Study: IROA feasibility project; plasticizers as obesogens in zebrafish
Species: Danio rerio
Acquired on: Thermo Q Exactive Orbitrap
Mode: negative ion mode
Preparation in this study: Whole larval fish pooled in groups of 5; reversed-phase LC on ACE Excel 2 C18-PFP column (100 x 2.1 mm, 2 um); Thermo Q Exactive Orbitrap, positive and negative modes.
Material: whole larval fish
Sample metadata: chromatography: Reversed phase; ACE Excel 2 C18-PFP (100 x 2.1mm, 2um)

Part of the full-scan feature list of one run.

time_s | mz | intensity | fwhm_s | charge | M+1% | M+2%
297 | 89.075 | 2.1e5 | 3 | - | - | -
298 | 88.965 | 1.8e5 | 10 | - | - | -
299 | 89.009 | 1.7e5 | 1 | - | - | -
300 | 72.992 | 1.7e5 | 16 | - | - | -
301 | 89.991 | 8.6e5 | 33 | - | - | -
301 | 89.075 | 2.3e5 | 2 | - | - | -
302 | 88.899 | 2.0e5 | 3 | - | - | -
303 | 89.076 | 1.8e5 | 2 | - | - | -
310 | 89.075 | 2.1e5 | 2 | - | - | -
311 | 88.899 | 1.8e5 | 2 | - | - | -
311 | 88.965 | 1.9e5 | 14 | - | - | -
312 | 89.075 | 2.4e5 | 2 | - | - | -
313 | 88.901 | 2.0e5 | 2 | - | - | -
314 | 88.983 | 2.5e5 | 2 | - | - | -
317 | 262.935 | 2.8e5 | 259 | 1 | 7 | -
317 | 88.965 | 1.7e5 | 4 | - | - | -
318 | 89.075 | 1.8e5 | 1 | - | - | -
322 | 252.074 | 5.7e5 | 7 | 1 | 10 | -
322 | 342.070 | 1.8e5 | 7 | 1 | 23 | -
323 | 89.075 | 2.0e5 | 2 | - | - | -
323 | 88.899 | 1.8e5 | 2 | - | - | -
327 | 88.988 | 3.8e7 | 336 | - | - | -
328 | 90.992 | 3.4e5 | 47 | - | - | -
329 | 89.075 | 1.8e5 | 2 | - | - | -
336 | 89.075 | 1.8e5 | 3 | - | - | -
336 | 89.010 | 1.6e5 | 17 | - | - | -
339 | 88.003 | 2.1e5 | 8 | - | - | -
340 | 88.003 | 2.3e5 | 1 | - | - | -
343 | 89.075 | 2.1e5 | 2 | - | - | -
343 | 88.899 | 1.8e5 | 3 | - | - | -
347 | 89.075 | 2.0e5 | 2 | - | - | -
366 | 267.074 | 2.9e6 | 2 | 1 | 11 | 1
366 | 357.067 | 2.9e5 | 2 | 1 | 15 | -
366 | 335.060 | 2.5e5 | 2 | 1 | 14 | -
369 | 85.004 | 6.1e5 | 127 | 1 | 3 | -
374 | 282.084 | 6.4e5 | 2 | 1 | 12 | 1
375 | 103.003 | 3.0e5 | 70 | - | - | -
376 | 100.004 | 9.1e5 | 77 | - | - | -
376 | 72.992 | 4.9e5 | 81 | - | - | -
376 | 89.991 | 4.6e5 | 35 | - | - | -
377 | 170.092 | 2.0e6 | 3 | 1 | 3 | -
377 | 164.072 | 7.0e5 | 3 | 1 | 9 | -
377 | 238.079 | 3.7e5 | 3 | 1 | 4 | -
377 | 130.014 | 3.6e5 | 69 | - | - | -
381 | 251.079 | 3.4e5 | 2 | 1 | 10 | -
384 | 266.089 | 2.1e5 | 2 | 1 | 14 | -
387 | 173.045 | 2.2e5 | 2 | 1 | 9 | -
388 | 84.008 | 3.0e5 | 92 | - | - | -
393 | 88.003 | 8.0e5 | 105 | - | - | -
397 | 287.088 | 6.1e5 | 2 | 1 | 12 | 3
397 | 241.082 | 3.6e5 | 2 | 1 | 10 | -
402 | 114.019 | 1.9e5 | 85 | - | - | -
402 | 242.114 | 3.5e5 | 2 | - | - | -
404 | 143.071 | 2.4e5 | 2 | 1 | 8 | -
406 | 234.096 | 2.1e5 | 2 | 1 | 17 | -
406 | 242.114 | 4.6e5 | 2 | - | - | -
408 | 157.051 | 2.0e5 | 3 | 1 | 7 | -
409 | 96.969 | 3.0e5 | 327 | - | - | -
415 | 141.030 | 2.2e5 | 90 | - | - | -
416 | 234.062 | 2.5e5 | 2 | - | - | -
417 | 236.079 | 4.2e5 | 2 | - | - | -
417 | 113.035 | 2.3e5 | 96 | - | - | -
420 | 234.062 | 2.7e5 | 2 | - | - | -
420 | 294.084 | 1.0e6 | 2 | 1 | 11 | 1
421 | 125.036 | 1.7e5 | 101 | - | - | -
422 | 145.051 | 7.8e5 | 2 | 1 | 6 | 1
428 | 83.024 | 5.2e5 | 110 | - | - | -
442 | 132.868 | 3.7e5 | 14 | - | - | -
442 | 134.865 | 3.6e5 | 14 | - | - | -
444 | 294.084 | 1.5e7 | 2 | 1 | 13 | 1
444 | 362.072 | 1.1e6 | 2 | 1 | 14 | 3
444 | 384.078 | 7.6e5 | 2 | 1 | 20 | -
444 | 589.172 | 5.0e5 | 1 | 1 | 35 | 9
444 | 424.041 | 2.3e5 | 2 | 1 | 18 | -
450 | 174.956 | 2.4e6 | 106 | - | - | -
452 | 157.051 | 3.0e5 | 2 | 1 | 7 | -
454 | 292.068 | 4.2e5 | 2 | - | - | -
455 | 164.927 | 1.6e5 | 81 | - | - | -
457 | 242.943 | 2.6e5 | 80 | - | - | -
458 | 336.060 | 1.7e5 | 3 | 1 | 25 | -
459 | 274.089 | 1.1e6 | 3 | 1 | 22 | 2
459 | 264.059 | 1.7e5 | 2 | 1 | 23 | 33
459 | 122.036 | 1.6e5 | 90 | - | - | -
459 | 206.102 | 1.5e7 | 2 | 1 | 16 | 1
459 | 413.209 | 6.2e5 | 1 | 1 | 39 | 8
459 | 435.192 | 3.1e5 | 2 | 1 | 37 | 12
459 | 420.224 | 2.8e5 | 2 | - | - | -
459 | 165.019 | 2.7e5 | 2 | - | - | -
459 | 214.119 | 3.4e7 | 2 | 1 | 0 | -
459 | 213.117 | 3.0e6 | 2 | - | - | -
459 | 421.227 | 2.4e6 | 2 | 1 | 19 | 2
459 | 443.210 | 1.2e6 | 2 | 1 | 19 | 3
459 | 205.095 | 5.2e5 | 2 | - | - | -
459 | 260.125 | 2.8e5 | 2 | - | - | -
459 | 215.116 | 2.2e5 | 2 | - | - | -
459 | 429.246 | 2.6e6 | 2 | - | - | -
459 | 451.229 | 1.3e6 | 2 | 1 | 3 | 1
459 | 203.082 | 8.2e5 | 2 | 1 | 12 | -
459 | 428.242 | 4.9e5 | 2 | - | - | -
459 | 272.078 | 3.2e5 | 3 | - | - | -
459 | 250.096 | 2.3e5 | 2 | - | - | -
459 | 450.226 | 2.3e5 | 2 | - | - | -
460 | 282.107 | 2.4e6 | 3 | 1 | 2 | 1
460 | 281.103 | 2.1e5 | 3 | - | - | -
460 | 344.077 | 3.3e5 | 4 | - | - | -
460 | 109.041 | 1.9e5 | 107 | 1 | 7 | -
464 | 146.961 | 1.7e5 | 50 | - | - | -
469 | 226.119 | 2.1e5 | 2 | - | - | -
472 | 159.066 | 4.4e5 | 2 | 1 | 9 | -
479 | 106.041 | 3.1e5 | 124 | - | - | -
481 | 185.027 | 2.9e5 | 2 | 1 | 10 | 5
482 | 165.019 | 7.2e5 | 3 | 1 | 8 | -
482 | 159.066 | 2.1e5 | 2 | 1 | 9 | -
486 | 168.989 | 1.7e6 | 4 | 1 | 3 | -
486 | 212.979 | 1.3e6 | 4 | 1 | 5 | 1
486 | 164.102 | 3.2e5 | 3 | - | - | -
488 | 226.119 | 8.0e6 | 2 | 1 | 1 | -
488 | 218.101 | 3.4e6 | 2 | 1 | 16 | 1
488 | 225.116 | 7.0e5 | 2 | - | - | -
488 | 286.089 | 3.9e5 | 2 | 1 | 20 | 3
488 | 445.226 | 1.6e5 | 2 | 1 | 23 | -
488 | 294.107 | 9.4e5 | 2 | 1 | 3 | 1
488 | 356.077 | 1.9e5 | 2 | 1 | 5 | -
488 | 453.246 | 1.8e5 | 2 | - | - | -
488 | 215.092 | 2.2e5 | 3 | 1 | 10 | -
493 | 190.991 | 2.0e5 | 3 | 2 | 22 | -
494 | 168.145 | 1.9e5 | 2 | 1 | 8 | -
495 | 186.113 | 2.9e5 | 2 | 1 | 9 | -
496 | 164.102 | 5.1e5 | 3 | - | - | -
496 | 158.082 | 2.1e5 | 2 | 1 | 8 | -
500 | 180.973 | 1.9e5 | 49 | - | - | -
502 | 102.956 | 1.6e5 | 49 | - | - | -
503 | 164.927 | 1.9e5 | 49 | 1 | 3 | 33
508 | 242.943 | 3.1e5 | 49 | - | - | -
511 | 232.083 | 8.3e7 | 2 | 1 | 11 | 2
511 | 158.009 | 1.4e7 | 2 | 1 | 6 | 1
511 | 300.069 | 2.2e6 | 3 | 1 | 12 | 3
511 | 487.155 | 1.2e6 | 2 | 1 | 21 | 4
511 | 115.004 | 1.2e6 | 2 | 1 | 6 | 1
511 | 114.019 | 7.9e5 | 2 | 1 | 4 | -
511 | 316.034 | 4.1e5 | 3 | 1 | 12 | -
511 | 231.708 | 2.2e5 | 1 | - | - | -
511 | 71.013 | 1.9e5 | 2 | - | - | -
511 | 232.451 | 3.2e5 | 1 | 1 | 10 | -
511 | 322.051 | 3.1e5 | 3 | - | - | -
511 | 290.040 | 1.7e5 | 3 | - | - | -
513 | 121.030 | 2.1e5 | 3 | 1 | 5 | -
514 | 173.082 | 1.6e6 | 3 | 1 | 10 | 1
514 | 195.064 | 1.9e5 | 3 | 1 | 8 | 3
519 | 207.012 | 4.1e5 | 2 | 1 | 11 | 5
520 | 198.086 | 3.0e5 | 2 | 1 | 4 | -
523 | 361.224 | 1.8e5 | 3 | 1 | 18 | 4
524 | 174.956 | 2.8e6 | 89 | - | - | -
524 | 242.943 | 3.1e5 | 88 | - | - | -
524 | 85.004 | 1.8e5 | 54 | - | - | -
525 | 171.066 | 4.6e5 | 5 | 1 | 9 | -
527 | 206.082 | 3.0e5 | 2 | 1 | 12 | -
530 | 164.927 | 1.9e5 | 88 | - | - | -
531 | 198.086 | 3.0e5 | 2 | 1 | 3 | -
541 | 361.223 | 2.0e5 | 5 | 1 | 21 | 3
549 | 234.097 | 5.1e5 | 3 | 1 | 18 | 1
549 | 242.114 | 1.0e6 | 2 | - | - | -
554 | 187.097 | 3.8e6 | 2 | 1 | 9 | 1
554 | 209.079 | 4.6e5 | 2 | 1 | 10 | 1
568 | 214.144 | 1.8e5 | 2 | 1 | 13 | -
577 | 403.163 | 3.4e5 | 2 | 1 | 21 | 3
577 | 180.973 | 2.0e5 | 88 | - | - | -
582 | 167.130 | 1.9e5 | 2 | - | - | -
584 | 153.075 | 1.7e5 | 2 | - | - | -
586 | 102.956 | 1.9e5 | 88 | - | - | -
592 | 201.114 | 8.5e5 | 2 | 1 | 12 | 1
597 | 226.027 | 1.8e5 | 4 | 1 | 9 | -
597 | 141.049 | 5.7e6 | 3 | 1 | 7 | -
597 | 209.036 | 4.1e5 | 3 | 1 | 10 | 1
597 | 305.088 | 3.8e5 | 2 | 1 | 16 | 3
597 | 140.043 | 4.2e5 | 3 | - | - | -
598 | 347.124 | 3.8e5 | 3 | 1 | 19 | -
599 | 137.024 | 2.0e5 | 3 | 1 | 7 | -
600 | 206.354 | 1.7e5 | 2 | - | - | -
600 | 349.110 | 5.0e5 | 4 | 1 | 17 | -
600 | 119.050 | 1.4e6 | 2 | 1 | 8 | -
600 | 316.095 | 4.5e5 | 2 | 1 | 19 | 37
600 | 107.049 | 3.7e5 | 2 | 1 | 14 | -
600 | 886.334 | 3.1e5 | 2 | 1 | 51 | 17
601 | 206.046 | 7.9e7 | 2 | 1 | 11 | 1
601 | 280.119 | 4.5e7 | 2 | 1 | 16 | 2
601 | 561.247 | 8.8e6 | 2 | 1 | 31 | 7
601 | 583.229 | 5.0e6 | 2 | 1 | 33 | 8
601 | 163.040 | 1.9e6 | 2 | 1 | 10 | -
601 | 410.076 | 3.2e5 | 4 | 1 | 20 | -
601 | 378.095 | 2.4e5 | 2 | - | - | -
601 | 348.107 | 2.7e6 | 4 | - | - | -
602 | 416.092 | 2.5e5 | 4 | 1 | 22 | -
602 | 338.078 | 2.4e5 | 4 | - | - | -
602 | 319.130 | 2.3e5 | 4 | - | - | -
603 | 228.160 | 2.4e5 | 2 | 1 | 16 | -
604 | 174.956 | 2.3e6 | 83 | - | - | -
605 | 242.943 | 2.7e5 | 50 | 1 | 5 | -
617 | 138.019 | 2.1e5 | 3 | 1 | 7 | -
618 | 196.025 | 1.5e6 | 8 | 1 | 9 | 1
